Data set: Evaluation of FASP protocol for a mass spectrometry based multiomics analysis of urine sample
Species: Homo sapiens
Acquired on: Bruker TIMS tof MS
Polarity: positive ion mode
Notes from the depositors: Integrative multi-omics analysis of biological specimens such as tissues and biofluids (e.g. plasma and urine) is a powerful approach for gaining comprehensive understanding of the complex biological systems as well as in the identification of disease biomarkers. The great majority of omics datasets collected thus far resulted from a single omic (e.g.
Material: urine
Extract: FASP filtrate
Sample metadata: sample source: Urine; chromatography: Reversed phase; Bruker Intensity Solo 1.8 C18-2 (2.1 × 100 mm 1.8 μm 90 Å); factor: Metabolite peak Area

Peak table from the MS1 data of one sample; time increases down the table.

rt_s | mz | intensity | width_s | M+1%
443 | 203.125 | 2.0e3 | 7 | -
443 | 323.119 | 1.8e3 | 9 | -
443 | 181.131 | 3.7e3 | 6 | -
443 | 149.021 | 3.2e3 | 7 | -
443 | 395.151 | 3.1e3 | 6 | 30
443 | 167.104 | 2.7e3 | 7 | -
443 | 285.002 | 2.6e3 | 4 | -
443 | 371.126 | 2.5e3 | 6 | 33
443 | 444.229 | 2.3e3 | 5 | -
443 | 539.206 | 2.1e3 | 6 | 43
444 | 328.207 | 7.5e3 | 6 | -
444 | 149.094 | 3.7e3 | 9 | -
444 | 363.173 | 3.5e3 | 6 | -
444 | 338.192 | 3.4e3 | 4 | 24
444 | 353.203 | 3.3e3 | 5 | -
444 | 328.158 | 2.8e3 | 6 | -
444 | 345.165 | 2.8e3 | 5 | -
444 | 405.168 | 2.0e3 | 15 | -
445 | 209.126 | 5.8e3 | 7 | 16
445 | 561.187 | 3.6e3 | 6 | 42
445 | 265.978 | 3.5e3 | 5 | -
445 | 267.975 | 2.7e3 | 5 | -
445 | 252.156 | 2.4e3 | 4 | -
445 | 453.179 | 2.2e3 | 7 | 41
445 | 295.129 | 2.2e3 | 6 | -
445 | 283.004 | 2.1e3 | 5 | -
445 | 162.053 | 8.8e3 | 8 | 16
445 | 423.193 | 4.3e3 | 5 | 27
445 | 228.120 | 3.9e3 | 6 | -
445 | 556.232 | 3.0e3 | 6 | -
445 | 336.187 | 1.9e3 | 4 | -
445 | 65.038 | 1.8e3 | 10 | -
446 | 329.170 | 9.7e3 | 7 | 26
446 | 333.114 | 2.2e3 | 9 | -
446 | 196.058 | 4.7e3 | 7 | 12
446 | 216.157 | 3.5e3 | 5 | 19
446 | 352.207 | 3.2e3 | 4 | -
446 | 91.053 | 3.0e3 | 17 | -
446 | 157.084 | 3.0e3 | 7 | -
446 | 523.210 | 2.7e3 | 8 | 41
446 | 179.068 | 2.2e3 | 8 | -
446 | 138.089 | 2.2e3 | 7 | -
446 | 146.058 | 2.2e3 | 7 | -
446 | 237.120 | 1.9e3 | 6 | -
446 | 377.080 | 1.7e3 | 6 | -
447 | 255.130 | 3.3e3 | 8 | 24
447 | 121.026 | 2.6e3 | 8 | -
447 | 482.159 | 2.4e3 | 7 | -
447 | 238.177 | 2.0e3 | 5 | -
447 | 393.074 | 2.0e3 | 7 | -
447 | 218.040 | 1.8e3 | 7 | -
448 | 301.118 | 5.0e3 | 7 | -
448 | 195.062 | 3.9e3 | 8 | -
448 | 277.151 | 3.1e3 | 7 | 18
448 | 256.187 | 2.2e3 | 5 | -
448 | 189.052 | 1.7e3 | 8 | -
448 | 70.064 | 3.7e3 | 7 | -
448 | 371.092 | 3.6e3 | 8 | -
448 | 298.161 | 2.0e3 | 4 | -
448 | 278.099 | 1.9e3 | 8 | -
448 | 351.064 | 1.8e3 | 7 | -
449 | 391.095 | 3.5e3 | 7 | 25
449 | 320.072 | 2.1e3 | 7 | -
449 | 192.063 | 2.0e3 | 4 | -
449 | 361.135 | 8.1e3 | 6 | 22
449 | 414.197 | 3.4e3 | 5 | -
449 | 338.083 | 3.1e3 | 7 | -
449 | 369.147 | 2.8e3 | 8 | -
449 | 182.078 | 2.4e3 | 8 | -
449 | 146.058 | 2.2e3 | 7 | -
449 | 144.042 | 2.1e3 | 8 | -
450 | 225.157 | 5.7e3 | 11 | 17
450 | 243.167 | 2.5e3 | 8 | -
450 | 230.050 | 2.3e3 | 8 | -
450 | 313.140 | 2.1e3 | 7 | -
450 | 76.038 | 2.0e3 | 7 | -
450 | 331.150 | 2.0e3 | 7 | -
450 | 153.125 | 2.0e3 | 8 | -
450 | 285.120 | 1.8e3 | 4 | -
451 | 608.377 | 6.2e3 | 5 | 30
451 | 213.109 | 5.7e3 | 5 | -
451 | 281.109 | 5.1e3 | 7 | 22
451 | 369.113 | 3.8e3 | 7 | -
451 | 304.154 | 3.4e3 | 5 | -
451 | 170.042 | 2.8e3 | 7 | -
451 | 613.333 | 2.4e3 | 5 | -
451 | 468.235 | 2.2e3 | 5 | -
451 | 241.102 | 2.0e3 | 7 | -
451 | 360.208 | 5.2e3 | 5 | 25
451 | 303.091 | 3.2e3 | 7 | -
451 | 210.073 | 2.3e3 | 7 | -
451 | 316.150 | 2.1e3 | 7 | -
451 | 264.083 | 2.0e3 | 8 | -
451 | 591.351 | 1.8e3 | 5 | 39
452 | 135.042 | 3.8e3 | 7 | -
452 | 388.264 | 2.0e3 | 5 | -
452 | 368.201 | 2.0e3 | 6 | 34
452 | 331.132 | 1.8e3 | 5 | -
452 | 405.076 | 8.1e3 | 8 | 25
452 | 427.058 | 2.8e3 | 8 | 22
452 | 559.267 | 2.5e3 | 5 | 31
452 | 281.146 | 2.1e3 | 7 | -
452 | 434.110 | 2.0e3 | 9 | -
453 | 612.239 | 3.0e3 | 5 | 36
454 | 358.217 | 5.7e3 | 9 | 23
454 | 227.172 | 3.6e3 | 6 | 21
454 | 277.114 | 3.3e3 | 8 | 25
454 | 331.098 | 2.4e3 | 8 | 29
454 | 354.223 | 2.1e3 | 5 | 26
454 | 171.099 | 2.1e3 | 4 | -
454 | 107.047 | 1.8e3 | 6 | -
454 | 411.121 | 2.2e3 | 8 | -
454 | 232.056 | 1.8e3 | 7 | -
454 | 303.123 | 1.8e3 | 7 | -
455 | 387.121 | 4.2e3 | 7 | 21
455 | 480.180 | 4.1e3 | 9 | -
455 | 342.198 | 3.6e3 | 7 | -
455 | 46.065 | 3.1e3 | 7 | -
455 | 235.093 | 2.0e3 | 26 | -
455 | 314.113 | 1.9e3 | 7 | -
455 | 288.080 | 9.7e3 | 7 | 22
455 | 194.063 | 6.6e3 | 8 | -
455 | 591.160 | 4.8e3 | 7 | 35
455 | 238.104 | 4.0e3 | 8 | -
455 | 173.057 | 3.5e3 | 8 | -
455 | 383.125 | 3.2e3 | 8 | -
455 | 239.136 | 3.1e3 | 7 | -
455 | 62.059 | 2.7e3 | 6 | -
455 | 237.182 | 2.3e3 | 14 | -
455 | 335.069 | 2.1e3 | 7 | -
455 | 167.104 | 1.8e3 | 26 | -
456 | 185.057 | 6.9e3 | 7 | 15
456 | 327.103 | 2.8e3 | 8 | -
456 | 192.099 | 2.3e3 | 4 | -
456 | 446.142 | 2.0e3 | 5 | -
456 | 157.063 | 1.8e3 | 8 | -
456 | 350.082 | 7.7e3 | 7 | 19
456 | 433.107 | 6.6e3 | 8 | -
456 | 121.063 | 4.4e3 | 8 | -
456 | 257.077 | 3.7e3 | 7 | -
456 | 652.402 | 2.6e3 | 6 | -
456 | 457.238 | 2.6e3 | 6 | -
456 | 214.055 | 2.0e3 | 7 | -
457 | 369.233 | 8.4e3 | 6 | 25
457 | 237.070 | 3.6e3 | 8 | -
457 | 175.073 | 2.8e3 | 8 | -
457 | 474.246 | 2.3e3 | 6 | 46
457 | 349.085 | 1.8e3 | 7 | -
457 | 174.053 | 4.2e3 | 7 | -
457 | 211.166 | 3.7e3 | 6 | -
457 | 458.251 | 3.4e3 | 6 | 41
457 | 141.016 | 1.8e3 | 10 | -
457 | 74.059 | 1.7e3 | 7 | -
458 | 456.235 | 9.4e3 | 5 | -
459 | 148.058 | 6.3e3 | 6 | -
459 | 248.088 | 4.6e3 | 7 | -
459 | 220.094 | 4.0e3 | 7 | -
459 | 175.146 | 3.5e3 | 6 | -
459 | 84.043 | 3.2e3 | 7 | -
459 | 159.027 | 3.1e3 | 8 | -
459 | 305.182 | 3.0e3 | 5 | -
459 | 387.196 | 2.6e3 | 6 | 42
459 | 265.103 | 2.1e3 | 24 | -
459 | 484.178 | 2.0e3 | 7 | 41
459 | 345.124 | 1.8e3 | 5 | -
459 | 374.248 | 1.7e3 | 5 | -
459 | 199.019 | 7.8e3 | 8 | -
459 | 231.062 | 7.5e3 | 8 | -
459 | 203.068 | 4.4e3 | 8 | -
459 | 193.156 | 2.4e3 | 6 | -
459 | 133.099 | 1.8e3 | 7 | -
459 | 338.228 | 1.7e3 | 5 | -
460 | 475.319 | 5.6e3 | 6 | 27
460 | 334.088 | 4.0e3 | 12 | -
460 | 413.144 | 3.4e3 | 5 | 39
460 | 318.223 | 2.6e3 | 7 | 29
460 | 285.181 | 5.1e3 | 7 | -
460 | 435.247 | 1.8e3 | 10 | -
460 | 514.258 | 1.8e3 | 7 | 39
460 | 369.185 | 1.7e3 | 6 | -
461 | 326.192 | 4.2e3 | 6 | 31
461 | 206.077 | 3.0e3 | 8 | -
461 | 285.140 | 1.7e3 | 5 | -
462 | 215.125 | 4.7e3 | 5 | -
462 | 345.149 | 3.8e3 | 6 | 23
463 | 205.141 | 6.1e3 | 6 | 16
463 | 60.080 | 2.4e3 | 7 | -
463 | 301.139 | 2.2e3 | 7 | -
463 | 169.120 | 8.7e3 | 6 | 12
463 | 303.151 | 7.8e3 | 6 | -
463 | 187.130 | 7.5e3 | 6 | 16
463 | 81.069 | 6.9e3 | 6 | -
463 | 130.063 | 6.3e3 | 10 | -
463 | 496.175 | 5.8e3 | 6 | 27
463 | 376.264 | 3.8e3 | 5 | 29
463 | 363.160 | 3.4e3 | 6 | 24
463 | 381.170 | 3.0e3 | 7 | -
463 | 79.053 | 2.4e3 | 8 | -
463 | 172.058 | 2.0e3 | 6 | -
463 | 141.125 | 1.9e3 | 6 | -
